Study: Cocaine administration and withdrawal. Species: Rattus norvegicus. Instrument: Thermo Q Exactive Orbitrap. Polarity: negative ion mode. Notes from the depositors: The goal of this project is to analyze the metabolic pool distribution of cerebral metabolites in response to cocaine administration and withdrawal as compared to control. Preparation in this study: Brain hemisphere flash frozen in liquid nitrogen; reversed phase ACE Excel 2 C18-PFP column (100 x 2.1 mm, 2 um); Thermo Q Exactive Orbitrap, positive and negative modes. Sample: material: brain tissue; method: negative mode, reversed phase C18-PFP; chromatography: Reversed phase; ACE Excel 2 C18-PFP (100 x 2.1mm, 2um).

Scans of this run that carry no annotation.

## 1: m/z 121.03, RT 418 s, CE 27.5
m/z = 120.88 77.00 92.88
rel. int. = 100 4 1

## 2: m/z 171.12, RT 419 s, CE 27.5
m/z = 171.01 127.07 152.93 125.05 154.01 126.43 151.99 72.88 142.20 141.22 101.09 111.34 86.95 75.13 99.18 149.91 76.98 97.09 143.08
rel. int. = 100 26 19 6 4 4 3 2 2 2 2 1 1 1 1 1 1 1 1

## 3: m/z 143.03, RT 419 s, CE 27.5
m/z = 143.04 124.98 98.97 98.22 97.14 115.04 123.98 114.11 86.96 70.97
rel. int. = 100 7 6 3 2 1 1 1 1 1

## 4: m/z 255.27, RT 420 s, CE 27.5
m/z = 236.88 255.14 211.11 236.10 245.94 238.17 212.09 240.16 223.04 97.74 208.95 241.98 122.11 246.74 191.33 193.13 137.25 227.13 232.78 170.22 177.10 166.01 209.92
rel. int. = 100 38 28 18 16 8 8 8 6 5 5 4 4 3 3 3 3 2 2 2 2 1 1

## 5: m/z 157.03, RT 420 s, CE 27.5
m/z = 157.01 138.99 113.06 112.42 70.92 111.05 98.08 99.00 137.00 101.00 97.05
rel. int. = 100 5 3 3 2 2 1 1 1 1 1

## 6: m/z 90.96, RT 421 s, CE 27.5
m/z = 90.93 70.98 58.93 88.88
rel. int. = 100 7 5 3

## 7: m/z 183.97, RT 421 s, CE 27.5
m/z = 139.11 165.00 88.97 124.92 109.09 155.01 140.12 97.01 101.02 68.93 93.15 72.85 140.94 166.05 155.87 127.27 154.15 152.98 111.17 59.06 112.96 74.01 136.01
rel. int. = 100 86 52 36 22 21 18 14 8 8 8 8 6 5 3 3 3 2 2 2 2 2 1

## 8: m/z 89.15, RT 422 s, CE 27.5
m/z = 88.95 88.04
rel. int. = 100 17

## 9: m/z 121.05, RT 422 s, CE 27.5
m/z = 120.92 76.90 78.02
rel. int. = 100 3 1

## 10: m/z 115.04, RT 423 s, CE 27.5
m/z = 114.98 70.98 97.07
rel. int. = 100 3 1

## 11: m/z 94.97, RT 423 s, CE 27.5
m/z = 94.99 94.01
rel. int. = 100 12

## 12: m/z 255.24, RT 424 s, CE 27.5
m/z = 236.83 255.09 236.06 245.67 246.86 210.99 237.74 197.11 226.18 113.08 238.63 84.91 206.97 129.28 233.99 232.02 232.84 239.34 141.11 182.02 163.61 198.69 125.22 180.17 175.23 213.18 208.67
rel. int. = 100 58 44 42 21 19 12 7 6 6 4 4 4 3 3 3 3 2 2 2 2 2 2 2 2 1 1

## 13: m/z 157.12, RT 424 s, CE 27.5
m/z = 157.09 138.77 113.02 126.18 127.49 112.35 110.81 98.96 97.12 113.88 101.02 85.03 72.05
rel. int. = 100 8 7 2 2 2 1 1 1 1 1 1 1

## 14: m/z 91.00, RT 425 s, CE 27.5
m/z = 90.84 70.87 58.90 88.95 74.94
rel. int. = 100 9 4 3 1

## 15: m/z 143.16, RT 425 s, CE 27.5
m/z = 143.01 99.19 124.98 112.96 114.97 87.06 80.87 97.01
rel. int. = 100 6 3 2 2 1 1 1

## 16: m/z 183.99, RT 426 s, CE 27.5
m/z = 165.05 139.06 109.04 88.87 155.00 165.94 125.08 166.70 93.09 137.13 100.91 147.12 153.15 56.89 91.71 123.15 121.09 141.00 140.28 110.99 118.82 154.16 96.11 95.12 82.59 161.00 72.03 113.14 168.94 142.16
rel. int. = 100 64 47 41 31 30 20 18 13 13 9 7 6 6 6 5 3 3 3 3 3 3 3 2 2 2 2 2 1 1

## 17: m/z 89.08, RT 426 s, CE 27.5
m/z = 88.92 88.02
rel. int. = 100 10

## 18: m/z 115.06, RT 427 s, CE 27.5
m/z = 114.98 97.02 70.96 71.99
rel. int. = 100 2 1 1

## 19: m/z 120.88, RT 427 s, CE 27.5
m/z = 120.93 76.89
rel. int. = 100 5

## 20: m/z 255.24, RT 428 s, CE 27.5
m/z = 236.92 255.25 236.27 210.90 237.95 227.31 246.80 242.34 223.17 211.64 246.02 231.99 141.23 193.24 112.88 179.99 233.90 96.68 150.95 233.05
rel. int. = 100 57 33 18 6 6 5 5 5 4 4 4 3 2 2 2 2 2 2 1

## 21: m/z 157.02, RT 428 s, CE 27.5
m/z = 157.07 139.03 113.13 100.88 112.15 111.19 83.00 95.07 137.79 114.05 96.91
rel. int. = 100 4 4 3 3 3 1 1 1 1 1

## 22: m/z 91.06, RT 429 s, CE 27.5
m/z = 90.93 70.92 59.02 88.91
rel. int. = 100 9 6 3

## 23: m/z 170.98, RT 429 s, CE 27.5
m/z = 171.06 126.93 152.89 124.92 126.07 113.05 142.15 99.04 143.18 114.93 101.28 144.33 97.04 71.08 82.13 109.05 153.65 75.09 84.92 141.17 82.94
rel. int. = 100 34 19 16 10 4 3 3 3 3 2 2 2 2 2 1 1 1 1 1 1

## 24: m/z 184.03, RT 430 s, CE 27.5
m/z = 164.90 139.01 89.02 125.02 113.02 92.73 108.96 140.19 155.05 101.08 153.05 166.01 68.94 175.81 109.97 93.37 141.19 98.21 74.35 152.04 142.68 167.13 90.77 146.02 120.16 123.84 94.11
rel. int. = 100 99 62 47 22 22 17 17 10 10 10 9 8 7 5 5 5 5 4 3 3 3 2 2 2 2 1

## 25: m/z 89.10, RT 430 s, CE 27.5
m/z = 88.91 88.02
rel. int. = 100 13

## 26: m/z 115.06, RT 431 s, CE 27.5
m/z = 114.97 70.98
rel. int. = 100 1

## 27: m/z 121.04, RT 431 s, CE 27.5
m/z = 120.95 76.83 93.01
rel. int. = 100 5 1

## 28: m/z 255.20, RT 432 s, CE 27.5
m/z = 236.91 255.24 246.81 236.08 245.80 232.94 237.99 192.14 211.05 192.98 157.23 240.22 227.10 234.00 128.93 198.40 212.11 226.28 213.08 201.24 101.16 231.88
rel. int. = 100 49 40 35 23 12 10 8 8 7 5 4 4 3 3 3 2 2 1 1 1 1

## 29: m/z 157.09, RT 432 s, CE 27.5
m/z = 157.08 138.98 112.90 140.30 127.08 128.21 129.05 95.01 98.94 113.97
rel. int. = 100 7 5 3 1 1 1 1 1 1

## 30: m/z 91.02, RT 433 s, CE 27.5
m/z = 90.94 70.95 59.03 88.85
rel. int. = 100 9 7 6

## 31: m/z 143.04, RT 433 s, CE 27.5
m/z = 143.10 98.99 125.09 115.05 80.93 112.94 94.08
rel. int. = 100 5 3 1 1 1 1

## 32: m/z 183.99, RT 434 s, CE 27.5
m/z = 139.02 165.01 88.94 108.91 68.85 124.89 139.94 121.02 122.80 154.50 92.73 96.99 141.19 165.84 126.00 144.57 57.03 152.23 137.36 167.14 132.06 101.04 167.82 73.10 113.02 148.09 95.88
rel. int. = 100 80 42 17 15 12 12 11 11 9 9 6 5 5 5 5 5 4 3 3 3 3 2 2 2 2 1

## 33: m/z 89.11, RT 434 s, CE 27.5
m/z = 89.00 70.94
rel. int. = 100 1

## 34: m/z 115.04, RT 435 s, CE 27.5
m/z = 114.97 71.09 97.08
rel. int. = 100 1 1

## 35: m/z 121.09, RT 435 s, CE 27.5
m/z = 120.89 76.90 101.04 77.96
rel. int. = 100 4 1 1

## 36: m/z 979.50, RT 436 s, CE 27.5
m/z = 474.73 883.52
rel. int. = 100 50

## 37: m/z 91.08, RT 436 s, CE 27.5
m/z = 90.96 70.93 58.91 88.92 75.05
rel. int. = 100 11 6 2 1

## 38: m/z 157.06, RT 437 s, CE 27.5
m/z = 157.09 138.95 112.96 95.22 111.08 99.07 100.95 84.93 128.85
rel. int. = 100 8 6 3 2 2 1 1 1

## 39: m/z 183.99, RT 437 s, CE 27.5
m/z = 165.00 88.93 139.03 166.00 109.01 124.93 152.85 122.13 126.13 93.08 167.18 58.15 140.05 121.18 57.07 72.86 140.99 96.82 153.96 162.08 100.82 156.85 155.18 90.70 85.02 118.82 163.04 111.22 94.30 137.12 114.93 113.17
rel. int. = 100 71 60 24 23 20 14 10 9 9 9 8 8 7 7 5 5 4 4 3 3 3 3 3 3 3 2 2 2 2 2 1

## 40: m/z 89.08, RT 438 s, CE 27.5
m/z = 88.93 87.94
rel. int. = 100 11
